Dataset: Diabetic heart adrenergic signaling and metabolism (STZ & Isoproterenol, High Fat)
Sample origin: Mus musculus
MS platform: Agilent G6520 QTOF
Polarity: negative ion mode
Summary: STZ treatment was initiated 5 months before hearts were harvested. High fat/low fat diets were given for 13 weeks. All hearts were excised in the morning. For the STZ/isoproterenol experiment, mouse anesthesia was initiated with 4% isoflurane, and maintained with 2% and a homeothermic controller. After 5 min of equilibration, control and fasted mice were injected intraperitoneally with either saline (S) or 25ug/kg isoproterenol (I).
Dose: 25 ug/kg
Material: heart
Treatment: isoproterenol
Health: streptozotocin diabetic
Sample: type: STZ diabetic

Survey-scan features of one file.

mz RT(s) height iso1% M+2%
374.158 463 1.0e3 - -
682.564 463 9.6e2 - -
248.959 463 8.8e2 - -
854.521 464 1.8e3 - -
806.491 464 1.4e3 - -
120.035 464 1.1e3 - -
597.505 465 2.1e3 - -
172.948 465 1.6e3 - -
483.097 466 1.6e3 - -
807.455 466 1.1e3 - -
224.047 466 9.7e2 - -
571.266 467 2.0e3 - -
851.545 467 1.1e3 - -
146.016 467 9.9e2 - -
258.906 467 9.1e2 - -
855.521 467 8.5e2 - -
115.069 468 2.7e3 - -
797.504 468 2.2e3 - -
176.033 468 1.4e3 - -
130.061 468 1.3e3 - -
750.511 469 4.0e3 - -
805.465 469 1.9e3 - -
804.530 469 1.0e3 - -
833.517 469 8.7e2 - -
746.481 469 8.7e2 - -
711.913 469 8.5e2 - -
135.999 470 1.5e3 - -
657.552 470 1.1e3 - -
149.051 471 4.9e3 11 -
596.502 471 4.4e3 - -
575.459 471 3.0e3 - -
805.457 471 1.9e3 - -
592.338 471 8.7e2 - -
726.513 472 1.1e3 - -
854.540 473 1.6e3 - -
807.465 473 1.0e3 - -
159.070 473 1.0e3 - -
885.509 474 1.7e3 - -
798.509 474 1.2e3 - -
122.960 474 1.0e3 - -
141.009 475 1.3e3 - -
442.116 475 1.2e3 - -
172.090 476 1.1e3 - -
829.519 476 9.9e2 - -
871.535 478 1.6e3 - -
407.141 478 8.3e2 - -
824.530 479 1.0e3 - -
599.480 480 1.3e3 - -
769.483 480 1.2e3 - -
832.534 480 1.2e3 - -
207.058 481 5.0e3 - -
802.534 482 1.4e3 - -
768.522 482 9.2e2 - -
329.236 482 8.7e2 - -
514.264 483 4.9e3 - -
895.555 483 3.8e3 - -
284.253 483 1.1e3 - -
600.211 483 1.0e3 - -
171.089 483 8.9e2 - -
145.078 484 9.6e2 - -
806.506 484 9.4e2 - -
870.533 485 3.5e3 - -
764.488 485 1.3e3 - -
170.071 485 1.1e3 - -
465.115 485 9.1e2 - -
779.468 485 8.9e2 - -
275.093 485 8.5e2 - -
183.952 486 3.5e3 - -
211.068 486 1.4e3 - -
147.043 486 1.1e3 - -
515.266 487 2.2e3 35 -
562.495 487 1.8e3 - -
413.285 487 1.2e3 - -
539.117 487 1.1e3 - -
303.220 487 9.8e2 - -
965.967 488 1.7e3 - -
830.490 488 1.6e3 - -
475.940 488 1.6e3 - -
264.145 488 1.0e3 - -
896.551 489 1.4e3 - -
116.955 489 9.8e2 - -
330.946 490 1.6e3 - -
328.947 491 2.5e3 - -
258.158 491 2.4e3 - -
278.138 491 1.4e3 - -
225.138 492 2.3e3 - -
401.931 492 8.8e2 - -
628.517 492 8.5e2 - -
477.935 492 8.3e2 - -
598.474 493 3.6e3 54 -
711.959 493 1.7e3 28 27
580.947 493 1.6e3 - -
331.247 493 8.8e2 - -
836.974 494 1.3e3 - -
410.110 495 2.1e3 - -
329.228 495 1.2e3 - -
310.982 495 1.0e3 - -
873.506 495 1.0e3 - -
859.502 496 3.6e3 - -
544.989 496 3.1e3 17 -
881.537 496 2.9e3 56 -
211.121 496 2.4e3 - -
558.965 496 2.1e3 - -
421.208 496 2.0e3 - -
433.955 496 1.7e3 - -
600.471 496 1.6e3 40 -
775.511 496 1.6e3 - -
907.550 496 1.3e3 - -
689.985 496 1.2e3 - -
145.979 496 1.0e3 - -
120.031 496 8.7e2 - -
286.964 497 4.9e3 10 20
814.996 497 3.1e3 28 -
931.548 497 1.3e3 - -
538.982 497 1.2e3 - -
206.067 497 8.5e2 - -
940.004 498 1.9e3 29 44
872.507 498 1.9e3 - -
408.130 498 1.3e3 - -
629.155 498 1.0e3 - -
292.970 498 9.3e2 - -
163.990 500 3.1e3 - -
236.081 500 1.2e3 - -
816.992 500 1.1e3 - -
933.997 500 9.0e2 - -
184.087 501 2.2e3 - -
391.269 501 1.7e3 22 -
908.551 501 8.6e2 - -
1065.017 502 1.9e3 - -
808.986 502 1.8e3 - -
466.105 502 8.5e2 - -
1190.031 503 1.0e3 - -
390.152 503 8.6e2 - -
237.079 504 4.5e3 - -
796.012 504 9.5e2 - -
536.985 505 3.2e3 - -
860.506 505 1.7e3 - -
211.066 505 1.0e3 - -
660.134 505 9.7e2 - -
629.147 505 9.4e2 59 -
422.081 505 8.9e2 - -
912.017 506 1.3e3 38 47
128.018 507 1.7e3 - -
1046.999 507 9.8e2 - -
991.918 508 9.2e2 - -
423.077 509 3.1e3 19 -
1190.053 509 9.7e2 39 -
202.097 510 3.8e3 13 -
787.008 510 1.9e3 - -
917.563 510 8.9e2 53 -
1170.043 512 1.4e3 42 -
750.508 512 9.3e2 - -
937.972 512 8.6e2 - -
341.069 513 3.4e3 - -
882.533 513 8.4e2 - -
252.009 517 1.7e3 - -
1073.073 517 1.2e3 - -
1046.991 517 1.1e3 - -
1023.992 520 3.9e3 - -
108.005 521 1.1e3 - -
149.019 522 8.6e2 - -
514.263 523 8.5e2 - -
375.022 524 2.4e3 - -
1135.080 525 3.7e3 - -
1189.592 525 2.2e3 36 -
1064.080 525 1.6e3 72 -
130.079 525 1.6e3 - -
1025.046 525 1.4e3 - -
1074.570 525 1.1e3 - -
1062.082 527 3.9e3 152 -
999.886 527 1.4e3 - -
1127.590 527 9.9e2 207 -
173.095 527 9.6e2 - -
376.017 528 3.5e3 - -
158.073 528 2.1e3 - -
879.060 528 1.7e3 - -
1190.075 528 1.4e3 - -
1001.886 528 1.3e3 - -
1138.074 528 9.6e2 - -
1136.077 529 4.2e3 - -
936.584 529 8.6e2 79 -
1124.590 530 5.0e3 - -
502.030 530 4.9e3 - -
503.026 530 3.0e3 - -
1136.580 530 2.4e3 60 -
1072.575 530 2.0e3 97 -
999.579 530 1.0e3 - -
1063.081 531 3.7e3 39 -
1126.585 531 2.9e3 119 -
1129.080 531 8.5e2 - -
1046.985 532 1.8e3 22 -
277.202 532 9.0e2 - -
751.287 532 8.5e2 - -
1198.086 533 3.6e3 92 -
1135.580 533 2.6e3 - -
1137.077 533 2.2e3 - -
880.058 533 9.0e2 - -
1082.578 534 2.1e3 - -
124.784 534 1.1e3 - -
1045.985 536 3.4e3 - -
1148.066 537 4.4e3 37 -
1074.074 537 1.1e3 71 -
959.571 538 4.6e3 - -
899.044 539 2.9e3 78 22
525.006 539 1.6e3 - -
121.023 539 1.3e3 - -
1084.575 540 1.3e3 49 -
410.112 540 8.4e2 - -
833.491 541 3.1e3 50 -
1150.066 541 1.0e3 - -
397.999 542 1.7e3 - -
1146.572 542 1.2e3 87 59
1083.578 543 1.8e3 - -
960.571 544 1.3e3 - -
273.990 544 1.3e3 - -
887.492 545 1.5e3 - -
808.988 545 1.3e3 - -
913.511 545 1.1e3 - -
74.019 545 8.3e2 - -
545.992 546 1.3e3 - -
265.036 546 1.1e3 - -
649.022 546 8.8e2 - -
168.008 547 5.0e3 - -
1190.033 547 3.0e3 39 62
937.985 547 9.0e2 - -
206.000 548 2.8e3 - -
134.053 548 1.9e3 - -
173.108 548 1.7e3 - -
274.985 548 9.3e2 - -
888.495 548 8.9e2 - -
884.514 548 8.8e2 - -
176.029 549 4.7e3 19 -
179.044 549 1.5e3 - -
145.981 549 1.0e3 - -
1086.999 550 4.9e3 29 48
558.967 550 2.1e3 - -
580.948 550 1.9e3 - -
312.999 550 1.8e3 - -
433.957 550 1.4e3 - -
749.494 550 1.2e3 46 -
830.971 550 1.1e3 - -
546.990 550 8.7e2 - -
961.992 551 4.4e3 26 43
310.983 551 1.5e3 - -
1108.985 552 3.1e3 33 49
1130.965 552 2.5e3 30 51
188.082 552 2.2e3 - -
572.459 552 1.0e3 - -
817.995 552 9.3e2 - -
286.088 552 8.6e2 - -
457.979 552 8.5e2 - -
983.969 553 4.4e3 30 31
237.074 553 2.1e3 - -
292.972 553 1.2e3 - -
285.087 553 9.0e2 - -
852.949 553 8.4e2 - -
1005.954 554 3.7e3 31 36
163.990 554 3.0e3 - -
1152.947 554 2.1e3 32 56
1104.561 554 1.8e3 64 -
328.948 555 4.2e3 - -
733.022 555 4.1e3 24 33
622.932 555 3.4e3 - -
880.013 555 2.0e3 - -
901.066 555 1.4e3 - -
158.073 555 1.4e3 - -
223.063 555 1.3e3 - -
727.941 555 1.1e3 - -
1027.005 555 9.4e2 - -
600.474 555 9.1e2 - -
1063.910 555 8.5e2 - -
754.075 556 3.8e3 33 -
477.938 556 2.9e3 - -
769.925 556 2.6e3 - -
461.020 556 2.5e3 - -
790.980 556 2.2e3 22 -
624.929 556 2.2e3 - -
937.974 556 2.1e3 45 -
771.921 556 1.5e3 - -
916.918 556 1.4e3 - -
308.020 556 1.4e3 - -
395.093 556 1.4e3 - -
680.896 556 1.0e3 - -
476.061 556 9.8e2 - -
1125.613 556 8.9e2 80 -
762.045 556 8.3e2 - -
643.987 557 4.3e3 19 -
468.064 557 2.3e3 - -
132.077 557 2.0e3 - -
364.103 557 1.0e3 - -
869.994 557 9.0e2 - -
812.033 558 2.6e3 - -
598.474 558 2.2e3 47 -
922.121 558 1.6e3 - -
775.512 558 1.5e3 - -
256.221 558 1.3e3 - -
533.896 558 1.3e3 - -
615.055 558 1.3e3 - -
535.895 558 1.1e3 - -
388.902 558 1.1e3 - -
67.026 558 1.1e3 - -
526.020 558 9.5e2 - -
269.091 558 9.2e2 - -
183.953 559 5.0e3 - -
321.071 559 4.7e3 16 -
556.949 559 1.6e3 - -
386.905 559 1.5e3 - -
776.121 559 1.1e3 - -
869.984 559 1.1e3 - -
327.217 559 1.1e3 - -
871.987 559 1.0e3 - -
274.164 559 8.8e2 - -
1127.070 559 8.5e2 - -
775.130 560 3.8e3 - -
175.077 560 2.7e3 - -
489.116 560 2.1e3 24 -
814.030 560 1.3e3 - -
286.088 560 1.1e3 - -
848.940 560 9.3e2 - -
635.185 560 8.6e2 - -
834.085 560 8.6e2 - -
129.033 561 2.8e3 - -
701.944 561 1.4e3 - -
379.026 561 1.4e3 - -
943.174 561 1.3e3 - -
308.017 561 1.2e3 - -
703.942 561 1.0e3 - -
636.108 561 1.0e3 - -
688.092 562 2.6e3 - -
833.087 562 2.4e3 39 56
629.126 562 2.3e3 48 -
722.997 562 1.9e3 - -
1001.134 562 1.5e3 - -
657.163 562 1.2e3 - -
497.112 562 1.1e3 - -
285.088 562 8.4e2 - -
774.508 563 4.0e3 - -
554.951 563 2.1e3 - -
343.124 563 1.7e3 - -
699.450 563 1.5e3 - -
891.044 563 1.4e3 - -
964.229 563 1.2e3 - -
738.481 563 1.2e3 55 -
612.906 563 8.4e2 - -
796.184 564 3.4e3 - -
407.959 564 3.3e3 - -
228.055 564 2.5e3 - -
206.006 564 1.8e3 - -
724.995 564 1.5e3 - -
1061.091 564 9.6e2 - -
234.032 564 9.3e2 - -
82.024 564 9.3e2 - -
1059.098 564 8.8e2 - -
985.278 564 8.6e2 - -
915.525 564 8.3e2 - -
576.005 564 3.5e3 - -
204.012 564 2.9e3 - -
232.036 564 2.2e3 - -
400.082 564 1.8e3 - -
568.129 564 1.5e3 - -
1022.185 564 1.4e3 55 -
797.174 564 1.3e3 40 -
144.057 564 1.3e3 - -
893.039 564 1.2e3 - -
872.520 564 1.1e3 - -
110.034 564 9.8e2 - -
678.218 564 9.8e2 - -
649.435 564 9.5e2 - -
579.997 564 8.9e2 - -
597.059 565 3.7e3 - -
854.140 565 3.0e3 - -
329.071 565 2.3e3 - -
510.171 565 2.2e3 - -
650.188 565 2.0e3 - -
633.963 565 1.3e3 - -
429.103 565 1.2e3 - -
792.531 565 1.1e3 - -
1036.578 565 1.0e3 - -
804.007 565 1.0e3 - -
1080.146 565 9.5e2 - -
818.198 565 9.1e2 - -
402.080 565 8.5e2 - -
935.147 565 8.3e2 - -
707.149 566 4.7e3 - -
744.051 566 2.5e3 - -
650.121 566 2.4e3 - -
232.034 566 2.3e3 - -
746.049 566 2.2e3 31 30
875.195 566 1.7e3 - -
914.091 566 1.2e3 - -
374.051 566 1.2e3 - -
700.457 566 1.1e3 - -
715.128 566 1.0e3 - -
933.153 566 1.0e3 - -
672.160 566 9.7e2 - -
256.077 566 9.3e2 - -
839.217 566 9.1e2 - -
210.036 566 8.9e2 - -
532.153 566 8.8e2 - -
671.173 567 3.0e3 - -
